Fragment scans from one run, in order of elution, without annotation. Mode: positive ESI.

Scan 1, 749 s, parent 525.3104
```
108.080 <57>
140.045 <49>
271.125 <53>
289.143 <54>
352.891 <56>
385.150 <49>
400.205 <45>
417.738 <51>
435.256 <46>
440.155 <47>
458.961 <57>
469.430 <48>
491.349 <56>
515.835 <53>
522.367 <57>
523.290 <100>
523.330 <81>
523.590 <66>
```

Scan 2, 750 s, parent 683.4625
```
184.104 <60>
226.962 <58>
239.097 <66>
240.098 <58>
245.102 <58>
246.059 <75>
291.146 <53>
325.209 <55>
355.069 <88>
377.025 <62>
412.169 <63>
491.869 <59>
495.269 <54>
589.398 <57>
613.344 <100>
617.515 <54>
681.413 <79>
681.505 <54>
```

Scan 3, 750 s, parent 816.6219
```
146.981 <65>
170.904 <17>
184.073 <100>
185.079 <21>
186.079 <16>
226.957 <27>
307.300 <24>
479.215 <20>
603.532 <30>
612.529 <22>
635.526 <22>
757.526 <19>
758.514 <27>
759.533 <25>
808.576 <22>
812.624 <23>
813.616 <30>
814.624 <19>
```

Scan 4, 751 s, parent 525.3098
```
127.104 <44>
146.985 <36>
195.026 <38>
221.161 <52>
238.250 <42>
243.939 <36>
250.253 <36>
257.097 <35>
265.954 <36>
352.909 <37>
483.758 <34>
518.667 <37>
522.276 <44>
522.598 <58>
522.653 <42>
523.204 <100>
523.279 <53>
523.320 <49>
```

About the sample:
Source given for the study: Homo sapiens
MS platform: maXis
Study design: Tandem MS dataset of lung samples from cystic fibrosis patients, extracted with ethyl acetate or methanol. The design compares the two extraction solvents across samples.
Preparation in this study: Samples extracted with ethyl acetate or methanol; analysed by LC-MS/MS on a maXis qTOF instrument.
This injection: extract: ethyl acetate; clinical group: cystic fibrosis
Data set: Lung cysticFibrosis tandemMS
Repository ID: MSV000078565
